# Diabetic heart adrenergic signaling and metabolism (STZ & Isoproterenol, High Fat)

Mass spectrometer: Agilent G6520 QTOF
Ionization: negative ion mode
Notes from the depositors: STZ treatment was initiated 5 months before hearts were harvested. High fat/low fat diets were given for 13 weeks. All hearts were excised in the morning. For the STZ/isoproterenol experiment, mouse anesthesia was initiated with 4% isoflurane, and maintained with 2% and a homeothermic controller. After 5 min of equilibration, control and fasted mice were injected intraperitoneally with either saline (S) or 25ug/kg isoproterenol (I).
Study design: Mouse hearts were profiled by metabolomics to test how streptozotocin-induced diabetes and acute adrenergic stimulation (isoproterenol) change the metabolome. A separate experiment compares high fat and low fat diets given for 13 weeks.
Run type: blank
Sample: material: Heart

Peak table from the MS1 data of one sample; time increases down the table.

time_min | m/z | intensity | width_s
17.97 | 255.015 | 2.2e3 | 8
17.97 | 300.002 | 2.0e3 | 24
17.97 | 992.073 | 1.7e3 | 36
17.97 | 1032.029 | 1.4e3 | 18
17.99 | 680.023 | 4.8e3 | 16
17.99 | 187.062 | 4.3e3 | 29
17.99 | 143.074 | 2.3e3 | 41
17.99 | 212.014 | 1.7e3 | 17
17.99 | 1020.040 | 1.6e3 | 24
17.99 | 688.511 | 1.4e3 | 20
18.01 | 658.544 | 3.4e3 | 15
18.01 | 213.010 | 2.2e3 | 37
18.01 | 225.044 | 2.0e3 | 5
18.01 | 710.984 | 2.0e3 | 30
18.01 | 1056.992 | 1.5e3 | 29
18.02 | 325.983 | 2.3e3 | 9
18.02 | 733.955 | 2.2e3 | 30
18.02 | 650.555 | 1.4e3 | 13
18.04 | 256.008 | 3.8e3 | 30
18.04 | 1019.038 | 3.5e3 | 25
18.04 | 1063.976 | 2.8e3 | 25
18.04 | 189.077 | 2.3e3 | 40
18.04 | 311.652 | 1.9e3 | 11
18.04 | 1041.012 | 1.8e3 | 24
18.04 | 226.977 | 1.8e3 | 11
18.04 | 340.003 | 1.4e3 | 26
18.04 | 415.181 | 1.4e3 | 10
18.06 | 253.998 | 5.7e3 | 23
18.06 | 717.980 | 3.1e3 | 27
18.06 | 624.317 | 2.6e3 | 13
18.06 | 701.999 | 1.6e3 | 26
18.06 | 237.007 | 1.4e3 | 10
18.07 | 1041.999 | 4.2e3 | 27
18.07 | 1048.004 | 2.6e3 | 20
18.07 | 325.980 | 2.2e3 | 19
18.07 | 669.533 | 1.6e3 | 19
18.07 | 1079.952 | 1.4e3 | 26
18.09 | 666.533 | 4.2e3 | 21
18.09 | 1028.025 | 3.5e3 | 38
18.09 | 332.018 | 3.5e3 | 49
18.09 | 271.020 | 2.0e3 | 12
18.11 | 174.032 | 1.9e3 | 9
18.11 | 501.520 | 1.5e3 | 18
18.12 | 677.521 | 2.6e3 | 25
18.14 | 678.020 | 4.1e3 | 34
18.14 | 516.513 | 2.2e3 | 31
18.16 | 164.504 | 2.8e3 | 45
18.17 | 1064.976 | 2.5e3 | 42
18.17 | 232.035 | 1.9e3 | 10
18.19 | 505.521 | 3.9e3 | 29
18.21 | 226.975 | 1.5e3 | 14
18.22 | 210.997 | 2.0e3 | 12
18.22 | 269.044 | 1.9e3 | 21
18.24 | 700.001 | 2.4e3 | 40
18.24 | 166.996 | 1.7e3 | 5
18.24 | 370.976 | 1.7e3 | 41
18.24 | 195.033 | 1.5e3 | 23
18.26 | 168.966 | 1.4e3 | 21
18.29 | 212.013 | 1.7e3 | 21
18.30 | 709.920 | 1.7e3 | 22
18.32 | 247.028 | 2.4e3 | 13
18.32 | 254.999 | 1.4e3 | 5
18.34 | 139.995 | 1.7e3 | 40
18.35 | 271.015 | 2.0e3 | 30
18.35 | 294.077 | 1.6e3 | 12
18.35 | 255.220 | 1.5e3 | 117
18.37 | 210.995 | 1.9e3 | 15
18.37 | 424.935 | 1.8e3 | 42
18.39 | 384.971 | 1.8e3 | 44
18.39 | 195.031 | 1.4e3 | 8
18.40 | 227.974 | 1.7e3 | 25
18.44 | 484.938 | 2.5e3 | 43
18.50 | 368.980 | 5.3e3 | 54
18.50 | 135.022 | 2.1e3 | 16
18.52 | 139.994 | 1.5e3 | 13
18.54 | 381.060 | 2.7e3 | 22
18.55 | 468.962 | 2.9e3 | 37
18.55 | 391.991 | 1.5e3 | 63
18.57 | 337.016 | 1.5e3 | 16
18.59 | 472.935 | 2.2e3 | 35
18.59 | 211.084 | 1.7e3 | 12
18.59 | 87.003 | 1.5e3 | 16
18.60 | 456.958 | 2.0e3 | 37
18.62 | 325.081 | 1.9e3 | 10
18.62 | 356.962 | 1.9e3 | 9
18.65 | 68.046 | 2.9e3 | 11
18.65 | 258.907 | 1.8e3 | 7
18.67 | 105.013 | 1.4e3 | 16
18.70 | 256.980 | 1.4e3 | 18
18.72 | 175.028 | 4.3e3 | 19
18.80 | 154.939 | 5.0e3 | 29
18.80 | 234.911 | 1.5e3 | 15
18.80 | 227.116 | 1.4e3 | 17
18.82 | 191.097 | 2.6e3 | 9
18.82 | 204.902 | 2.4e3 | 21
18.82 | 208.923 | 2.1e3 | 16
18.82 | 487.262 | 1.6e3 | 20
18.84 | 122.960 | 3.1e3 | 37
18.85 | 286.898 | 2.9e3 | 14
18.85 | 138.933 | 2.4e3 | 33
18.95 | 471.225 | 1.7e3 | 14
19.03 | 717.980 | 2.4e3 | 42
19.03 | 342.982 | 2.0e3 | 22
19.03 | 697.002 | 1.8e3 | 45
19.05 | 275.010 | 3.1e3 | 14
19.08 | 195.092 | 4.4e3 | 9
19.12 | 421.938 | 4.3e3 | 44
19.12 | 770.910 | 3.1e3 | 35
19.12 | 389.074 | 2.4e3 | 11
19.12 | 755.938 | 1.6e3 | 37
19.13 | 247.081 | 4.5e3 | 24
19.13 | 439.905 | 2.3e3 | 47
19.13 | 749.931 | 2.1e3 | 34
19.13 | 680.022 | 1.4e3 | 76
19.15 | 712.978 | 2.7e3 | 34
19.17 | 1035.000 | 3.8e3 | 24
19.17 | 675.021 | 3.6e3 | 35
19.17 | 413.146 | 2.4e3 | 10
19.17 | 203.092 | 2.4e3 | 21
19.17 | 187.062 | 1.6e3 | 12
19.18 | 226.977 | 4.1e3 | 32
19.18 | 298.994 | 2.1e3 | 37
19.18 | 157.089 | 1.9e3 | 27
19.18 | 260.995 | 1.5e3 | 10
19.18 | 1078.960 | 1.4e3 | 30
19.20 | 1055.977 | 6.0e3 | 25
19.20 | 383.958 | 4.3e3 | 40
19.20 | 227.983 | 4.1e3 | 40
19.20 | 255.004 | 3.5e3 | 34
19.20 | 159.104 | 3.4e3 | 22
19.20 | 273.058 | 2.8e3 | 21
19.20 | 1071.951 | 2.3e3 | 25
19.20 | 223.121 | 2.0e3 | 11
19.20 | 487.911 | 1.8e3 | 23
19.20 | 447.973 | 1.6e3 | 43
19.20 | 499.911 | 1.6e3 | 47
19.20 | 471.933 | 1.4e3 | 30
19.22 | 273.991 | 3.8e3 | 8
19.23 | 347.988 | 3.0e3 | 8
19.23 | 754.937 | 2.9e3 | 35
19.23 | 1077.959 | 2.7e3 | 24
19.23 | 483.944 | 2.4e3 | 6
19.23 | 1019.021 | 2.1e3 | 30
19.23 | 1093.932 | 1.9e3 | 26
19.25 | 368.972 | 4.2e3 | 8
19.25 | 713.973 | 3.7e3 | 11
19.25 | 140.954 | 3.7e3 | 38
19.25 | 321.983 | 1.9e3 | 41
19.25 | 1036.995 | 1.9e3 | 10
19.25 | 210.009 | 1.8e3 | 38
19.25 | 735.950 | 1.4e3 | 12
19.27 | 690.998 | 5.1e3 | 27
19.27 | 697.987 | 3.3e3 | 12
19.27 | 212.022 | 2.1e3 | 29
19.27 | 199.963 | 1.8e3 | 30
19.27 | 729.950 | 1.6e3 | 12
19.27 | 370.966 | 1.5e3 | 11
19.28 | 658.042 | 2.6e3 | 77
19.28 | 154.939 | 2.5e3 | 6
19.28 | 257.994 | 1.9e3 | 34
19.28 | 1041.003 | 1.8e3 | 30
19.28 | 719.968 | 1.7e3 | 15
19.28 | 138.987 | 1.7e3 | 10
19.28 | 142.969 | 1.4e3 | 32
19.28 | 353.984 | 1.4e3 | 16
19.30 | 392.929 | 2.3e3 | 11
19.30 | 71.010 | 1.6e3 | 11
19.30 | 374.962 | 1.6e3 | 13
19.32 | 198.947 | 5.0e3 | 17
19.32 | 317.967 | 3.5e3 | 10
19.32 | 239.986 | 2.9e3 | 23
19.32 | 355.975 | 2.1e3 | 22
19.32 | 699.983 | 2.0e3 | 14
19.33 | 313.955 | 3.5e3 | 11
19.33 | 315.030 | 2.2e3 | 10
19.33 | 235.980 | 2.0e3 | 10
19.33 | 154.966 | 2.0e3 | 6
19.33 | 396.940 | 1.9e3 | 10
19.35 | 356.976 | 5.8e3 | 10
19.35 | 184.943 | 1.8e3 | 43
19.35 | 285.987 | 1.7e3 | 33
19.35 | 583.235 | 1.5e3 | 12
19.38 | 483.938 | 2.4e3 | 20
19.42 | 249.995 | 2.2e3 | 9
19.42 | 85.024 | 2.0e3 | 9
19.42 | 129.012 | 2.0e3 | 10
19.42 | 367.067 | 1.8e3 | 5
19.43 | 327.971 | 3.9e3 | 10
19.43 | 406.956 | 2.6e3 | 10
19.43 | 330.966 | 1.8e3 | 10
19.43 | 103.033 | 1.8e3 | 9
19.43 | 251.991 | 1.6e3 | 9
19.43 | 245.001 | 1.5e3 | 13
19.45 | 330.010 | 4.9e3 | 5
19.47 | 356.967 | 5.4e3 | 9
19.47 | 87.003 | 3.1e3 | 9
19.47 | 113.018 | 2.9e3 | 12
19.47 | 278.987 | 1.6e3 | 9
19.52 | 331.015 | 1.5e3 | 14
19.55 | 610.032 | 2.2e3 | 9
19.56 | 165.031 | 3.2e3 | 9
19.56 | 342.988 | 1.5e3 | 8
19.58 | 311.994 | 3.0e3 | 12
19.58 | 389.970 | 1.5e3 | 9
19.61 | 282.985 | 5.2e3 | 7
19.61 | 259.010 | 3.7e3 | 10
19.61 | 232.913 | 3.5e3 | 12
19.61 | 360.955 | 2.5e3 | 9
19.61 | 229.001 | 1.7e3 | 10
19.61 | 281.986 | 1.5e3 | 8
19.66 | 172.998 | 2.5e3 | 7
19.66 | 111.001 | 1.8e3 | 6
19.66 | 194.902 | 1.4e3 | 15
19.68 | 159.105 | 2.3e3 | 18
19.70 | 136.928 | 2.0e3 | 51
19.70 | 273.060 | 1.9e3 | 18
19.71 | 134.907 | 4.7e3 | 16
19.71 | 216.899 | 3.6e3 | 13
19.73 | 96.954 | 4.4e3 | 9
19.73 | 174.928 | 4.0e3 | 11
19.73 | 426.981 | 3.7e3 | 13
19.73 | 479.911 | 2.5e3 | 15
19.73 | 561.903 | 2.1e3 | 12
19.73 | 448.962 | 1.9e3 | 16
19.75 | 254.899 | 2.2e3 | 10
19.75 | 501.893 | 1.9e3 | 16
19.76 | 485.919 | 2.9e3 | 15
19.76 | 260.995 | 1.8e3 | 19
19.76 | 370.063 | 1.5e3 | 12
19.78 | 359.025 | 3.8e3 | 8
19.78 | 411.004 | 2.8e3 | 15
19.78 | 158.926 | 1.5e3 | 15
19.78 | 203.093 | 1.5e3 | 17
19.80 | 330.878 | 2.0e3 | 13
19.80 | 253.902 | 1.9e3 | 14
19.80 | 432.984 | 1.6e3 | 18
19.86 | 356.971 | 3.4e3 | 33
19.88 | 194.899 | 2.2e3 | 12
19.90 | 314.041 | 5.7e3 | 38
19.91 | 262.993 | 1.4e3 | 35
19.93 | 350.997 | 5.6e3 | 30
19.95 | 315.037 | 4.5e3 | 43
19.98 | 335.021 | 5.3e3 | 39
20.00 | 210.960 | 2.5e3 | 8
20.00 | 192.952 | 1.9e3 | 10
20.00 | 1009.969 | 1.5e3 | 12
20.01 | 366.970 | 4.5e3 | 15
20.01 | 348.902 | 3.1e3 | 10
20.01 | 197.947 | 3.0e3 | 9
20.01 | 258.908 | 2.9e3 | 31
20.01 | 269.931 | 1.8e3 | 10
20.01 | 158.019 | 1.7e3 | 11
20.01 | 204.902 | 1.5e3 | 25
20.03 | 270.927 | 5.8e3 | 9
20.05 | 138.933 | 1.8e3 | 30
20.05 | 138.978 | 1.6e3 | 6
20.06 | 154.940 | 4.8e3 | 49
20.08 | 336.022 | 1.6e3 | 32
20.11 | 305.022 | 1.4e3 | 17
20.13 | 168.827 | 4.5e3 | 16
20.15 | 286.899 | 2.5e3 | 15
20.15 | 208.924 | 1.8e3 | 18
20.15 | 423.930 | 1.7e3 | 13
20.15 | 233.913 | 1.4e3 | 18
20.16 | 301.866 | 2.9e3 | 6
20.16 | 356.977 | 2.8e3 | 69
20.16 | 299.868 | 2.0e3 | 6
20.16 | 394.952 | 1.8e3 | 22
20.18 | 122.017 | 2.9e3 | 7
20.18 | 303.863 | 1.8e3 | 7
20.20 | 166.007 | 1.4e3 | 7
20.21 | 272.994 | 2.9e3 | 9
20.21 | 383.038 | 1.8e3 | 8
20.21 | 246.981 | 1.7e3 | 8
20.21 | 368.018 | 1.5e3 | 6
20.23 | 256.968 | 4.2e3 | 8
20.23 | 360.058 | 3.7e3 | 8
20.24 | 255.977 | 5.0e3 | 5
20.24 | 459.031 | 2.8e3 | 8
20.24 | 481.012 | 1.8e3 | 7
20.24 | 465.993 | 1.6e3 | 5
20.26 | 444.012 | 1.9e3 | 7
20.29 | 165.011 | 1.4e3 | 8
20.31 | 1033.905 | 4.7e3 | 9
20.31 | 411.012 | 2.5e3 | 24
20.33 | 176.927 | 4.7e3 | 14
20.33 | 232.895 | 3.4e3 | 10
20.33 | 314.886 | 3.0e3 | 6
20.33 | 121.022 | 2.4e3 | 8
20.33 | 352.844 | 1.6e3 | 19
20.33 | 276.879 | 1.5e3 | 21
20.33 | 296.864 | 1.4e3 | 11
20.34 | 78.954 | 5.6e3 | 25
20.34 | 479.920 | 2.4e3 | 24
20.34 | 426.990 | 2.3e3 | 23
20.34 | 220.888 | 1.8e3 | 18
20.34 | 501.908 | 1.4e3 | 29
20.36 | 336.873 | 3.1e3 | 14
20.36 | 96.963 | 2.5e3 | 18
20.36 | 485.927 | 2.0e3 | 30
20.36 | 334.860 | 1.9e3 | 9
20.38 | 236.890 | 5.1e3 | 18
20.38 | 314.882 | 3.7e3 | 9
20.38 | 254.902 | 2.8e3 | 14
20.38 | 194.935 | 2.1e3 | 9
20.38 | 583.901 | 1.7e3 | 18
20.38 | 356.844 | 1.5e3 | 14
20.39 | 561.920 | 4.1e3 | 18
20.41 | 389.036 | 2.3e3 | 7
20.43 | 430.999 | 4.0e3 | 11
20.43 | 333.024 | 3.5e3 | 11
20.43 | 490.963 | 1.8e3 | 11
20.43 | 296.859 | 1.7e3 | 12
20.43 | 432.996 | 1.5e3 | 17
20.46 | 203.092 | 2.0e3 | 16
20.46 | 156.926 | 1.8e3 | 21
20.46 | 187.063 | 1.6e3 | 17
20.48 | 159.104 | 3.6e3 | 15
20.48 | 157.089 | 2.1e3 | 15
20.49 | 247.081 | 4.4e3 | 15
20.49 | 118.944 | 3.1e3 | 28
20.49 | 273.060 | 2.4e3 | 17
20.49 | 390.998 | 1.5e3 | 11
20.53 | 615.079 | 3.3e3 | 17
20.54 | 312.877 | 2.7e3 | 18
20.56 | 246.980 | 2.5e3 | 10
20.58 | 252.911 | 2.0e3 | 29
20.59 | 391.012 | 1.9e3 | 5
20.59 | 294.868 | 1.8e3 | 11
20.61 | 234.902 | 6.1e3 | 27
20.61 | 194.898 | 3.7e3 | 31
20.61 | 294.871 | 2.0e3 | 16
20.69 | 342.984 | 1.5e3 | 18
20.73 | 359.065 | 1.5e3 | 16
20.73 | 181.040 | 1.5e3 | 10
20.76 | 505.192 | 2.6e3 | 11
20.79 | 259.013 | 1.4e3 | 6
20.81 | 288.896 | 2.3e3 | 11
20.81 | 196.897 | 1.4e3 | 15
20.89 | 204.902 | 1.6e3 | 34
20.91 | 208.923 | 2.9e3 | 29
20.97 | 198.943 | 1.7e3 | 8
20.99 | 174.818 | 5.2e3 | 26
20.99 | 234.909 | 2.8e3 | 25
20.99 | 433.280 | 1.9e3 | 10
21.01 | 288.897 | 2.5e3 | 20
21.02 | 286.898 | 4.1e3 | 28
21.04 | 292.878 | 2.3e3 | 28
21.06 | 261.059 | 1.7e3 | 11
21.06 | 176.815 | 1.6e3 | 23
21.07 | 507.204 | 3.5e3 | 29
21.07 | 233.912 | 2.4e3 | 28
21.07 | 210.919 | 1.4e3 | 32
21.09 | 275.078 | 1.6e3 | 9
21.11 | 138.932 | 2.0e3 | 54
21.14 | 362.035 | 3.6e3 | 9
21.16 | 350.845 | 4.9e3 | 7
21.16 | 192.901 | 3.5e3 | 7
21.16 | 135.886 | 2.7e3 | 8
21.16 | 159.883 | 2.4e3 | 7
21.16 | 336.883 | 1.5e3 | 32
21.16 | 117.921 | 1.5e3 | 6
21.17 | 196.894 | 5.1e3 | 8
21.17 | 369.005 | 3.1e3 | 10
21.17 | 270.877 | 1.6e3 | 7
21.19 | 426.959 | 1.6e3 | 8
21.24 | 357.006 | 3.4e3 | 7
21.24 | 639.104 | 1.5e3 | 9
21.26 | 658.052 | 1.7e3 | 32
21.32 | 636.072 | 2.8e3 | 34
21.36 | 372.987 | 2.4e3 | 70
21.37 | 315.052 | 2.5e3 | 65
21.37 | 366.977 | 1.7e3 | 43
21.44 | 352.007 | 1.5e3 | 8
21.50 | 233.065 | 3.1e3 | 65
21.50 | 194.898 | 1.8e3 | 16
21.52 | 357.012 | 3.4e3 | 66
21.54 | 215.056 | 5.1e3 | 67
21.54 | 352.991 | 1.7e3 | 5
21.55 | 649.095 | 3.3e3 | 63
21.59 | 295.015 | 5.0e3 | 13
21.60 | 607.136 | 2.5e3 | 57
21.62 | 248.084 | 2.2e3 | 68
21.64 | 201.077 | 2.9e3 | 68
21.65 | 160.107 | 1.6e3 | 69
21.67 | 171.068 | 1.6e3 | 63
21.67 | 352.996 | 1.5e3 | 23
21.67 | 352.009 | 1.5e3 | 23
21.69 | 330.026 | 3.1e3 | 69
21.69 | 114.049 | 2.5e3 | 63
21.70 | 331.024 | 2.3e3 | 65
21.70 | 659.058 | 1.6e3 | 61
21.75 | 143.074 | 4.1e3 | 66
21.75 | 957.146 | 2.0e3 | 54
21.77 | 207.058 | 1.7e3 | 112
21.79 | 189.077 | 2.8e3 | 67
21.80 | 129.058 | 1.4e3 | 69
21.82 | 665.068 | 2.7e3 | 63
21.82 | 132.022 | 1.5e3 | 62
21.85 | 628.116 | 3.5e3 | 55
